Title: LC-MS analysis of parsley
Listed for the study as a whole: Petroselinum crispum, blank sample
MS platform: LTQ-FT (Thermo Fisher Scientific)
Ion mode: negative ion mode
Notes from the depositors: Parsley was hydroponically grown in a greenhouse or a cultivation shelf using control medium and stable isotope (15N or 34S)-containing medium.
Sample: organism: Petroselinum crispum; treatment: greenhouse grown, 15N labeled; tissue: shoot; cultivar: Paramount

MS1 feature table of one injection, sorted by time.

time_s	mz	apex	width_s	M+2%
2071	373.1139	2.6e4	33	-
2071	541.2140	2.5e4	19	-
2071	811.3325	2.5e4	17	-
2071	655.2495	2.5e4	14	-
2071	417.1040	1.9e4	34	-
2071	509.1881	1.4e4	36	-
2075	829.3340	1.0e5	14	-
2075	689.2707	4.2e4	14	-
2075	537.2490	1.0e4	14	-
2078	383.1019	9.3e4	26	-
2078	207.0335	8.2e4	30	-
2078	765.2429	6.8e4	19	-
2078	977.4088	6.6e4	15	-
2078	837.2661	6.2e4	20	14
2078	833.2763	5.3e4	14	-
2078	507.2079	5.1e4	19	-
2078	343.1035	4.3e4	33	-
2078	487.1464	4.1e4	37	-
2078	363.1667	3.7e4	26	-
2078	583.2610	3.5e4	19	-
2078	359.1348	3.1e4	23	-
2078	937.3088	2.6e4	20	-
2078	797.3529	2.4e4	19	-
2078	867.2696	2.0e4	19	-
2078	869.3324	1.8e4	42	-
2078	489.1630	1.8e4	27	-
2078	882.3019	1.7e4	14	-
2078	629.2274	1.7e4	19	-
2078	939.3608	1.7e4	28	-
2078	497.1887	1.5e4	30	-
2078	841.2484	1.5e4	19	-
2078	631.2425	1.1e4	19	-
2082	387.0940	1.3e4	33	-
2082	461.1309	1.3e4	26	-
2086	665.1774	7.8e4	24	-
2086	819.2013	3.5e4	16	-
2086	491.1183	2.8e4	20	-
2086	335.1347	2.6e4	20	-
2091	443.1928	1.1e5	19	-
2091	495.2072	3.4e4	22	-
2091	926.3548	2.6e4	35	-
2091	465.1620	2.4e4	25	-
2091	871.3438	1.9e4	20	-
2091	935.3040	1.9e4	20	-
2091	782.2700	1.1e4	23	-
2095	859.3453	1.4e5	19	-
2095	833.2354	1.1e5	17	-
2095	985.3397	9.0e4	17	-
2095	865.3006	3.7e4	12	-
2095	941.3504	3.3e4	22	-
2095	827.2814	2.5e4	24	-
2095	671.2758	2.1e4	14	-
2095	825.3025	1.7e4	35	-
2098	623.1623	1.1e5	22	-
2098	519.1365	1.0e5	34	-
2098	641.1730	7.7e4	22	-
2098	475.1454	6.7e4	34	-
2098	925.3255	5.0e4	19	-
2098	415.1010	3.8e4	28	-
2098	877.2787	2.3e4	22	-
2098	955.3256	1.7e4	17	-
2098	933.2886	1.5e4	26	-
2098	451.1243	1.2e4	35	-
2101	1069.3001	8.6e4	19	30
2101	1087.3117	6.4e4	17	-
2101	627.2128	3.1e4	22	-
2101	913.2411	2.4e4	17	-
2101	357.1193	2.1e4	22	-
2101	944.1981	1.5e4	11	-
2101	445.2289	1.2e4	8	-
2101	445.0559	1.0e4	19	-
2103	565.2505	1.1e5	18	-
2103	1337.4212	1.1e5	17	-
2103	435.1876	7.6e4	25	-
2103	929.2292	4.2e4	17	-
2103	769.2729	3.7e4	22	-
2103	543.1098	2.7e4	26	-
2103	437.2034	2.3e4	25	-
2103	667.1613	2.1e4	25	-
2103	607.1871	2.1e4	33	-
2103	945.1987	2.0e4	11	-
2103	970.3425	1.9e4	11	-
2103	951.3346	1.3e4	22	-
2103	891.0366	1.3e4	14	-
2103	509.1263	1.2e4	14	-
2103	221.0224	1.1e4	38	-
2103	513.1198	1.0e4	14	-
2106	851.3566	1.2e5	18	21
2106	949.3192	8.2e4	18	-
2106	1131.3979	8.2e4	15	-
2106	721.2568	7.5e4	18	-
2106	451.2187	7.1e4	18	-
2106	927.3385	6.6e4	34	-
2106	823.2864	5.1e4	18	-
2106	391.1978	5.0e4	25	-
2106	467.1585	3.7e4	22	-
2106	519.2441	2.4e4	11	-
2106	403.1201	1.4e4	14	-
2106	879.3042	1.2e4	25	-
2106	445.2070	1.1e4	15	-
2106	349.1891	1.1e4	13	-
2108	863.2824	6.8e4	17	-
2108	1125.3507	5.4e4	18	-
2108	395.1954	3.9e4	28	-
2108	775.2254	2.5e4	19	-
2108	520.1403	2.4e4	42	-
2108	953.3509	2.0e4	22	-
2108	476.1479	1.2e4	30	-
2113	847.2154	1.1e5	12	-
2113	685.2571	7.0e4	17	-
2113	801.2108	6.6e4	14	-
2113	867.3125	5.9e4	19	-
2113	849.3504	5.1e4	19	-
2113	461.1662	4.3e4	17	-
2113	482.1965	4.2e4	34	-
2113	829.3751	3.5e4	14	-
2113	507.1741	3.1e4	13	-
2113	887.3009	3.0e4	10	-
2113	347.1713	2.4e4	23	-
2113	235.1190	2.3e4	29	-
2113	333.1555	1.4e4	19	-
2116	503.1758	1.5e5	21	-
2116	817.3330	1.4e5	19	-
2116	417.1404	1.2e5	20	-
2116	663.2134	7.8e4	20	-
2116	345.1195	6.0e4	20	-
2116	735.2337	5.6e4	21	-
2116	679.2086	4.9e4	33	-
2116	899.3427	4.5e4	19	-
2116	391.1247	4.3e4	20	-
2116	697.2529	3.6e4	23	-
2116	939.3773	2.9e4	14	-
2116	463.1465	2.6e4	16	-
2116	701.2735	2.2e4	19	-
2116	561.1820	1.8e4	21	-
2116	311.0994	1.6e4	31	-
2116	693.2633	1.4e4	20	-
2116	419.1020	1.3e4	26	-
2116	747.2358	1.1e4	20	-
2120	577.2708	1.3e5	16	-
2120	329.0880	1.1e5	23	-
2120	703.2112	4.5e4	16	-
2120	286.0653	4.0e4	34	-
2120	505.1906	3.6e4	27	-
2120	479.1863	2.1e4	23	-
2120	521.1867	2.1e4	29	-
2120	571.1310	1.7e4	26	-
2120	309.1011	1.5e4	19	-
2120	447.1873	1.5e4	26	-
2120	689.2709	1.3e4	16	-
2120	549.1478	1.2e4	20	-
2120	765.2823	1.1e4	29	-
2124	423.1873	1.8e4	26	-
2124	573.1455	1.6e4	19	-
2124	239.0696	1.5e4	19	-
2124	643.3210	1.4e4	19	-
2124	453.1981	1.2e4	27	-
2128	725.2150	1.3e5	33	-
2128	295.1402	6.4e4	19	-
2128	535.2035	2.8e4	15	-
2128	529.2497	2.6e4	14	-
2128	680.2116	1.6e4	26	-
2128	597.1457	1.5e4	19	-
2128	233.0800	1.5e4	18	-
2128	393.1397	1.4e4	14	-
2132	581.2463	5.4e4	18	-
2132	533.2458	3.6e4	17	-
2132	307.1400	3.4e4	18	-
2132	457.1930	1.7e4	14	-
2132	339.0721	1.6e4	14	-
2132	411.1869	1.6e4	26	-
2132	351.1303	1.4e4	18	-
2132	389.1458	1.4e4	30	-
2132	469.1929	1.2e4	22	-
2132	375.1306	1.2e4	22	-
2132	435.1506	1.2e4	14	-
2132	667.2459	1.2e4	15	-
2135	509.2206	9.0e4	10	-
2135	1133.3001	4.9e4	17	-
2135	645.2425	3.9e4	13	-
2135	593.2078	3.6e4	23	-
2135	980.2947	2.9e4	13	-
2135	463.2187	2.7e4	13	-
2135	677.2241	2.2e4	16	-
2135	547.2040	2.0e4	17	-
2135	749.2449	1.6e4	21	-
2135	607.1794	1.4e4	32	-
2135	419.1559	1.0e4	14	-
2139	715.2466	4.6e4	18	-
2139	881.3314	2.7e4	13	-
2139	745.2166	2.5e4	19	-
2139	733.2575	2.3e4	21	-
2139	671.1822	1.8e4	21	-
2142	519.2113	1.3e5	16	-
2142	891.3183	1.1e5	11	16
2142	797.3472	6.9e4	12	-
2142	455.1962	5.9e4	16	-
2142	909.2266	4.5e4	15	-
2142	641.1702	4.4e4	21	-
2142	965.3058	2.5e4	18	-
